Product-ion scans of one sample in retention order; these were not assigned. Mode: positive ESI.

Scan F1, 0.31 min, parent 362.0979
- strong, above 30% of base peak: 185.043 203.053
- medium, 10-30%: 85.028 127.038 145.049 219.021 261.025 279.037
- weak, below 10%: 69.035 97.028 99.045 109.027 115.038 149.028 158.998 161.024 163.060 177.010 182.031 189.006 191.040 201.009 237.023 291.039 321.048

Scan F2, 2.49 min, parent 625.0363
- strong, above 30% of base peak: 622.029
- medium, 10-30%: 540.006 623.032
- weak, below 10%: 393.970 455.987 475.992 477.988 558.015

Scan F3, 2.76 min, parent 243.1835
- strong, above 30% of base peak: 102.091 145.049 202.108
- medium, 10-30%: 84.080 99.044 103.094 123.116
- weak, below 10%: 81.068 85.063 124.115 128.109 162.074 184.176 193.138 203.110

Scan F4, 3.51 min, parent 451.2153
- strong, above 30% of base peak: 451.214
- medium, 10-30%: 391.190 393.210 449.230

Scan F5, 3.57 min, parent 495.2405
- strong, above 30% of base peak: 495.242
- weak, below 10%: 437.234 493.210 493.251

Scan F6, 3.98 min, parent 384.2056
- strong, above 30% of base peak: 384.203
- medium, 10-30%: 89.060 181.082 269.066 295.000 381.701 382.193

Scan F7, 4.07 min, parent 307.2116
- strong, above 30% of base peak: 155.018 171.014
- medium, 10-30%: 121.014 137.007 153.004
- weak, below 10%: 137.058 138.008 139.022 154.002 156.019 156.997 172.015 173.010 218.878 223.118 305.129

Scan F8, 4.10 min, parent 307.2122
- strong, above 30% of base peak: 153.002 155.019 171.014
- medium, 10-30%: 121.014 137.007 172.015
- weak, below 10%: 114.018 139.002 139.023 154.008 157.001 173.012 221.104 223.116 237.082 239.112 255.077 277.109

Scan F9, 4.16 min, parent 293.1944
- strong, above 30% of base peak: 72.081 230.107 248.117
- medium, 10-30%: 175.064 202.127 207.092 212.095 249.120
- weak, below 10%: 73.077 133.018 138.128 156.140 157.017 157.050 173.013 189.079 190.084 193.075 193.124 194.081 211.134 213.096 231.109 239.109 255.094 257.117

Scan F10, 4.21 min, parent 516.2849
- strong, above 30% of base peak: 516.284
- medium, 10-30%: 513.275
- weak, below 10%: 89.059 133.085 177.114 183.061 251.081 513.777

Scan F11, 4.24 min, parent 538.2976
- strong, above 30% of base peak: 538.297
- medium, 10-30%: 535.787
- weak, below 10%: 133.084 144.077 177.114 259.090 323.151 333.062 334.066 385.049 444.996 535.287

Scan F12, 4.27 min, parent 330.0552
- strong, above 30% of base peak: 92.049 108.044 156.012 156.077 171.014 311.080
- medium, 10-30%: 93.058 127.050 137.009 153.001 154.063 155.019 157.010 177.052 212.036 214.083 218.022 230.043 245.104 248.055 250.003 259.087 306.062 324.076
- weak, below 10%: 80.052 105.032 123.082 140.018 170.053 172.015 173.012 173.060 231.050 277.095 288.053

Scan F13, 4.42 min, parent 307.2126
- strong, above 30% of base peak: 137.008 153.003 155.019 171.014
- medium, 10-30%: 121.012 172.014 223.118
- weak, below 10%: 108.044 138.010 138.991 139.007 139.023 154.000 154.983 156.019 156.075 156.999 170.966 173.012 189.022 191.022 239.112

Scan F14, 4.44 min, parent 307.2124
- strong, above 30% of base peak: 153.004 155.019 171.014
- medium, 10-30%: 121.013 137.009 172.015
- weak, below 10%: 114.017 138.008 139.025 154.003 156.018 156.071 156.998 173.011 189.028 223.117 224.122 239.115

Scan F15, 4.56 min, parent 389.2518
- strong, above 30% of base peak: 389.251
- medium, 10-30%: 387.236
- weak, below 10%: 149.021 155.067 167.026 200.097 245.057 283.092

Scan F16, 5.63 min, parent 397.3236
- strong, above 30% of base peak: 379.315 397.323
- medium, 10-30%: 380.314
- weak, below 10%: 321.327 381.317

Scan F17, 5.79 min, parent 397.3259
- strong, above 30% of base peak: 379.314 380.318 397.327
- medium, 10-30%: 379.272
- weak, below 10%: 381.323

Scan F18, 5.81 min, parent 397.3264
- strong, above 30% of base peak: 379.314 380.320 397.326
- medium, 10-30%: 381.316

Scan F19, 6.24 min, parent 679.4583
- strong, above 30% of base peak: 679.459

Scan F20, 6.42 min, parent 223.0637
- strong, above 30% of base peak: 191.003 209.011 210.009
- medium, 10-30%: 114.951 169.038 191.043

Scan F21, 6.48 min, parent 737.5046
- strong, above 30% of base peak: 737.500
- weak, below 10%: 737.300

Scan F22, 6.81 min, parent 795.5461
- strong, above 30% of base peak: 795.544
- weak, below 10%: 795.420

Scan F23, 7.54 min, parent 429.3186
- strong, above 30% of base peak: 429.319
- medium, 10-30%: 381.179 413.278
- weak, below 10%: 401.240 414.275

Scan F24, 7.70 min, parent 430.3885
- strong, above 30% of base peak: 311.295 312.300
- medium, 10-30%: 413.276
- weak, below 10%: 213.008 214.985 229.000 313.303 371.157 381.178 414.277 430.386

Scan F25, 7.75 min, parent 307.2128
- strong, above 30% of base peak: 155.019 171.014
- medium, 10-30%: 121.013 137.008 153.003 305.303
- weak, below 10%: 139.009 154.005 156.018 156.998 172.012 173.009 223.120 239.116 304.300

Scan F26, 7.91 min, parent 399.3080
- strong, above 30% of base peak: 399.309
- medium, 10-30%: 311.293
- weak, below 10%: 312.299 379.313 384.331

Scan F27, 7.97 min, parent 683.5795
- strong, above 30% of base peak: 353.285 359.283 368.288 368.791
- medium, 10-30%: 350.276 354.285 359.783 360.282 369.288
- weak, below 10%: 212.146 221.150 350.783 355.287 360.782 361.283 515.423 515.922 516.425

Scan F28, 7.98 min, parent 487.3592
- strong, above 30% of base peak: 487.362
- weak, below 10%: 121.065 171.018 212.952

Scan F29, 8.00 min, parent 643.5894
- strong, above 30% of base peak: 171.014 391.307 643.590
- medium, 10-30%: 137.008 153.002 155.018 172.015
- weak, below 10%: 121.011 139.023 156.997 173.012 389.294 392.308 393.304 407.304 408.293

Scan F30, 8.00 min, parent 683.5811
- strong, above 30% of base peak: 353.285 359.283 368.287
- medium, 10-30%: 350.282 354.286 359.783 368.790
- weak, below 10%: 203.142 212.144 221.153 242.146 341.786 350.775 355.290 360.284 360.785 369.283 369.788 370.282 515.428

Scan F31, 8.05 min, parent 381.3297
- strong, above 30% of base peak: 129.048 381.330
- medium, 10-30%: 145.043 363.318
- weak, below 10%: 111.037 113.014 127.035 130.047 131.026 347.289 365.302

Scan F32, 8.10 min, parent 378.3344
- strong, above 30% of base peak: 129.047 378.337
- medium, 10-30%: 145.043 363.324
- weak, below 10%: 127.032 131.029 365.297

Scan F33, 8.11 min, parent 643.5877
- strong, above 30% of base peak: 155.020 171.014 391.306 643.590
- medium, 10-30%: 121.014 137.009 153.003 172.016 392.309 407.300
- weak, below 10%: 138.007 154.006 156.019 157.002 173.011 389.290

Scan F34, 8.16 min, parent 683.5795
- strong, above 30% of base peak: 353.284 359.283
- medium, 10-30%: 354.287 359.786 360.280 368.286 368.787
- weak, below 10%: 212.145 350.275 350.778 351.288 355.283 369.293 369.790 515.921

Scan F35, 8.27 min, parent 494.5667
- strong, above 30% of base peak: 494.566
- weak, below 10%: 251.041 270.317 307.110 308.114 309.113 363.172 364.176 419.226 441.218

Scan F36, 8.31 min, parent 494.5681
- strong, above 30% of base peak: 494.565
- medium, 10-30%: 307.110 363.171
- weak, below 10%: 71.087 133.085 171.014 242.289 251.045 270.322 308.111 364.179 419.237 441.220

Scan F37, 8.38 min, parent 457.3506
- strong, above 30% of base peak: 457.351
- medium, 10-30%: 457.290

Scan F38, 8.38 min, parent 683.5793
- strong, above 30% of base peak: 353.285
- medium, 10-30%: 354.288 359.284 368.289
- weak, below 10%: 221.151 350.279 350.776 355.290 359.782 360.284 368.789 369.285

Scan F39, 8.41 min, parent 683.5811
- strong, above 30% of base peak: 353.285
- medium, 10-30%: 354.290 359.283 368.286 368.787
- weak, below 10%: 242.145 350.279 353.220 355.285 359.785 360.279 369.283

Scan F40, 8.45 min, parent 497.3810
- strong, above 30% of base peak: 494.566 495.569
- weak, below 10%: 242.284 494.462 497.377

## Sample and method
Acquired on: maXis
Study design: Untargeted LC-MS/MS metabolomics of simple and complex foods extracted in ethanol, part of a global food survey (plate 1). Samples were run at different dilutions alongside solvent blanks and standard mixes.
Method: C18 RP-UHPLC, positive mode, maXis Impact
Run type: blank
Project: FOOD Project - Plate 1
Accession: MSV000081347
